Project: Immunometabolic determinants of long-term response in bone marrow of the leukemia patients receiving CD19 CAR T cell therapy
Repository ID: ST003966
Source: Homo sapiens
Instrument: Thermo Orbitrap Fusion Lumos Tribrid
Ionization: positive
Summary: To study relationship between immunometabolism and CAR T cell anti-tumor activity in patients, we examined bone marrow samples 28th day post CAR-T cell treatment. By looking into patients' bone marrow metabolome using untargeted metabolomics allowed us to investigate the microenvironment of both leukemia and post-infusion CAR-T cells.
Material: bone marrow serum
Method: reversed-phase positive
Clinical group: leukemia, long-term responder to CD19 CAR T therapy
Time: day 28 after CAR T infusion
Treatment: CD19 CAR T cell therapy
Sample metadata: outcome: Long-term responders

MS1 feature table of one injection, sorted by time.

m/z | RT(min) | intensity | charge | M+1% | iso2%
268.246 | 10.87 | 3.0e6 | - | - | -
394.353 | 10.87 | 2.1e6 | 1 | 28 | -
186.987 | 10.87 | 1.2e6 | - | - | -
378.358 | 10.87 | 1.0e6 | - | - | -
301.642 | 10.87 | 1.0e6 | - | - | -
422.384 | 10.87 | 9.3e5 | - | - | -
443.334 | 10.87 | 9.1e5 | - | - | -
333.300 | 10.87 | 8.3e5 | - | - | -
834.238 | 10.87 | 7.6e5 | - | - | -
427.303 | 10.88 | 2.7e6 | 1 | 33 | -
387.311 | 10.88 | 1.7e6 | - | - | -
466.410 | 10.88 | 9.0e5 | - | - | -
377.326 | 10.88 | 7.6e5 | - | - | -
488.322 | 10.89 | 7.2e5 | - | - | -
516.317 | 10.89 | 6.1e5 | - | - | -
759.924 | 10.89 | 5.9e5 | - | - | -
283.154 | 10.89 | 5.7e5 | - | - | -
239.128 | 10.89 | 5.7e5 | - | - | -
350.326 | 10.90 | 1.5e6 | - | - | -
502.105 | 10.91 | 1.2e6 | - | - | -
112.519 | 10.91 | 1.0e6 | - | - | -
896.463 | 10.91 | 2.5e6 | 1 | 37 | -
353.177 | 10.91 | 1.5e6 | - | - | -
311.151 | 10.91 | 1.2e6 | - | - | -
804.816 | 10.91 | 1.0e6 | - | - | -
502.301 | 10.91 | 8.0e5 | - | - | -
848.578 | 10.91 | 7.7e5 | - | - | -
355.070 | 10.91 | 7.2e5 | - | - | -
135.080 | 10.91 | 6.0e5 | - | - | -
450.270 | 10.91 | 6.0e5 | - | - | -
352.178 | 10.92 | 5.4e6 | - | - | -
361.167 | 10.92 | 4.7e6 | - | - | -
362.165 | 10.92 | 3.5e6 | - | - | -
796.546 | 10.92 | 2.4e6 | 1 | 48 | -
354.174 | 10.92 | 2.1e6 | - | - | -
668.299 | 10.92 | 1.6e6 | - | - | -
670.298 | 10.92 | 1.3e6 | - | - | -
669.298 | 10.92 | 1.3e6 | - | - | -
501.107 | 10.92 | 1.1e6 | - | - | -
751.522 | 10.92 | 1.0e6 | - | - | -
821.552 | 10.92 | 8.2e5 | - | - | -
742.513 | 10.92 | 7.3e5 | - | - | -
535.398 | 10.93 | 3.2e6 | - | - | -
363.163 | 10.93 | 1.7e6 | - | - | -
360.238 | 10.93 | 1.7e6 | - | - | -
409.184 | 10.93 | 8.0e5 | - | - | -
376.197 | 10.93 | 7.4e5 | - | - | -
453.101 | 10.93 | 6.2e5 | - | - | -
408.259 | 10.93 | 6.0e5 | - | - | -
565.566 | 10.94 | 2.2e6 | 1 | 43 | -
724.506 | 10.94 | 2.0e6 | 1 | 40 | -
696.475 | 10.94 | 9.3e5 | 1 | 47 | -
460.254 | 10.94 | 8.2e5 | - | - | -
101.011 | 10.94 | 7.2e5 | - | - | -
512.286 | 10.94 | 6.2e5 | - | - | -
426.395 | 10.95 | 2.5e6 | - | - | -
679.448 | 10.95 | 2.0e6 | 1 | 40 | -
377.166 | 10.95 | 1.3e6 | - | - | -
363.326 | 10.95 | 1.1e6 | - | - | -
788.616 | 10.95 | 9.5e5 | - | - | -
482.324 | 10.95 | 9.3e5 | - | - | -
334.912 | 10.95 | 9.3e5 | - | - | -
398.363 | 10.95 | 8.9e5 | - | - | -
320.207 | 10.95 | 8.6e5 | - | - | -
116.972 | 10.95 | 8.5e5 | - | - | -
791.800 | 10.95 | 8.2e5 | - | - | -
133.101 | 10.95 | 7.6e5 | - | - | -
776.786 | 10.95 | 7.2e5 | - | - | -
151.112 | 10.95 | 6.6e5 | - | - | -
405.268 | 10.95 | 6.6e5 | - | - | -
269.138 | 10.95 | 6.5e5 | - | - | -
211.133 | 10.95 | 6.4e5 | - | - | -
177.091 | 10.95 | 6.4e5 | - | - | -
550.386 | 10.95 | 6.3e5 | - | - | -
1222.340 | 10.95 | 6.3e5 | - | - | -
338.157 | 10.95 | 5.7e5 | - | - | -
381.336 | 10.96 | 2.5e6 | - | - | -
413.326 | 10.96 | 1.7e6 | - | - | -
339.289 | 10.96 | 1.2e6 | - | - | -
733.509 | 10.96 | 9.7e5 | - | - | -
448.364 | 10.96 | 9.3e5 | - | - | -
532.312 | 10.96 | 7.2e5 | - | - | -
380.168 | 10.96 | 6.6e5 | - | - | -
293.886 | 10.96 | 6.4e5 | - | - | -
520.313 | 10.96 | 5.9e5 | - | - | -
228.196 | 10.96 | 5.9e5 | - | - | -
102.509 | 10.96 | 5.7e5 | - | - | -
195.138 | 10.97 | 6.3e5 | - | - | -
708.511 | 10.98 | 1.5e6 | - | - | -
325.201 | 10.98 | 7.3e5 | - | - | -
269.226 | 10.99 | 4.9e6 | - | - | -
215.118 | 10.99 | 2.2e6 | - | - | -
536.401 | 10.99 | 1.2e6 | - | - | -
442.272 | 10.99 | 1.2e6 | - | - | -
539.430 | 10.99 | 9.6e5 | - | - | -
467.280 | 10.99 | 9.1e5 | - | - | -
167.107 | 10.99 | 8.5e5 | - | - | -
455.788 | 10.99 | 7.8e5 | - | - | -
367.210 | 10.99 | 7.2e5 | - | - | -
490.358 | 10.99 | 6.2e5 | - | - | -
573.385 | 10.99 | 6.1e5 | - | - | -
403.319 | 10.99 | 6.1e5 | - | - | -
313.274 | 11.00 | 3.4e6 | - | - | -
178.289 | 11.00 | 3.1e6 | - | - | -
456.288 | 11.00 | 1.6e6 | - | - | -
217.105 | 11.00 | 1.6e6 | - | - | -
244.138 | 11.00 | 1.6e6 | - | - | -
255.645 | 11.00 | 1.5e6 | - | - | -
224.123 | 11.00 | 1.4e6 | - | - | -
425.178 | 11.00 | 1.0e6 | - | - | -
493.389 | 11.00 | 9.1e5 | - | - | -
495.256 | 11.00 | 8.4e5 | - | - | -
481.314 | 11.00 | 5.9e5 | - | - | -
295.116 | 11.01 | 1.7e6 | - | - | -
423.199 | 11.01 | 1.0e6 | - | - | -
439.194 | 11.01 | 9.7e5 | - | - | -
483.257 | 11.01 | 9.7e5 | - | - | -
511.251 | 11.01 | 9.3e5 | - | - | -
346.186 | 11.01 | 9.2e5 | - | - | -
490.281 | 11.01 | 8.5e5 | - | - | -
832.240 | 11.01 | 8.4e5 | - | - | -
467.262 | 11.01 | 8.0e5 | - | - | -
348.238 | 11.01 | 7.9e5 | - | - | -
114.091 | 11.01 | 7.4e5 | - | - | -
351.142 | 11.01 | 7.4e5 | - | - | -
112.016 | 11.01 | 6.4e5 | - | - | -
518.297 | 11.01 | 6.3e5 | - | - | -
372.202 | 11.01 | 6.2e5 | - | - | -
281.137 | 11.01 | 5.8e5 | - | - | -
141.994 | 11.02 | 3.1e6 | - | - | -
559.397 | 11.02 | 2.6e6 | 1 | 32 | -
381.188 | 11.02 | 1.8e6 | - | - | -
162.967 | 11.02 | 1.6e6 | - | - | -
143.981 | 11.02 | 1.5e6 | - | - | -
806.565 | 11.02 | 1.4e6 | - | - | -
453.209 | 11.02 | 1.4e6 | - | - | -
455.225 | 11.02 | 1.3e6 | - | - | -
850.592 | 11.02 | 1.2e6 | - | - | -
533.382 | 11.02 | 1.1e6 | - | - | -
833.241 | 11.02 | 9.5e5 | - | - | -
288.181 | 11.02 | 9.2e5 | - | - | -
397.220 | 11.02 | 9.2e5 | - | - | -
434.238 | 11.02 | 8.9e5 | - | - | -
476.322 | 11.02 | 8.9e5 | - | - | -
492.281 | 11.02 | 8.6e5 | - | - | -
451.194 | 11.02 | 7.9e5 | - | - | -
399.200 | 11.02 | 7.6e5 | - | - | -
347.226 | 11.02 | 7.4e5 | - | - | -
513.267 | 11.02 | 7.2e5 | - | - | -
365.157 | 11.02 | 7.1e5 | - | - | -
362.254 | 11.02 | 7.0e5 | - | - | -
465.209 | 11.02 | 6.6e5 | - | - | -
805.820 | 11.02 | 6.3e5 | - | - | -
327.179 | 11.02 | 6.3e5 | - | - | -
469.204 | 11.02 | 5.8e5 | - | - | -
955.563 | 11.03 | 4.8e6 | 1 | 63 | -
721.330 | 11.03 | 4.0e6 | 1 | 55 | -
338.166 | 11.03 | 3.9e6 | - | - | -
518.322 | 11.03 | 3.9e6 | - | - | -
376.233 | 11.03 | 2.9e6 | - | - | -
587.548 | 11.03 | 2.9e6 | 1 | 36 | -
362.217 | 11.03 | 2.9e6 | - | - | -
780.551 | 11.03 | 2.7e6 | 1 | 55 | -
451.303 | 11.03 | 2.7e6 | - | - | -
796.547 | 11.03 | 2.3e6 | - | - | -
731.500 | 11.03 | 2.2e6 | 1 | 47 | -
769.369 | 11.03 | 1.9e6 | - | - | -
568.337 | 11.03 | 1.8e6 | - | - | -
820.546 | 11.03 | 1.8e6 | - | - | -
489.355 | 11.03 | 1.7e6 | - | - | -
100.967 | 11.03 | 1.7e6 | - | - | -
448.291 | 11.03 | 1.4e6 | - | - | -
463.340 | 11.03 | 1.3e6 | - | - | -
528.120 | 11.03 | 1.2e6 | - | - | -
330.191 | 11.03 | 1.2e6 | - | - | -
515.371 | 11.03 | 1.1e6 | - | - | -
365.194 | 11.03 | 9.7e5 | - | - | -
474.306 | 11.03 | 9.2e5 | - | - | -
395.168 | 11.03 | 9.2e5 | - | - | -
350.217 | 11.03 | 8.8e5 | - | - | -
438.090 | 11.03 | 8.6e5 | - | - | -
444.259 | 11.03 | 8.3e5 | - | - | -
416.228 | 11.03 | 8.2e5 | - | - | -
506.296 | 11.03 | 8.1e5 | - | - | -
421.220 | 11.03 | 8.0e5 | - | - | -
325.126 | 11.03 | 7.8e5 | - | - | -
369.152 | 11.03 | 7.6e5 | - | - | -
499.252 | 11.03 | 7.5e5 | - | - | -
488.285 | 11.03 | 7.4e5 | - | - | -
441.246 | 11.03 | 7.4e5 | - | - | -
649.400 | 11.03 | 7.3e5 | - | - | -
761.582 | 11.03 | 6.9e5 | - | - | -
393.189 | 11.03 | 6.8e5 | - | - | -
323.185 | 11.03 | 6.6e5 | - | - | -
446.238 | 11.03 | 6.3e5 | - | - | -
503.372 | 11.03 | 6.2e5 | - | - | -
539.283 | 11.03 | 6.0e5 | - | - | -
563.427 | 11.03 | 5.8e5 | - | - | -
293.136 | 11.03 | 5.8e5 | - | - | -
318.191 | 11.04 | 3.8e6 | - | - | -
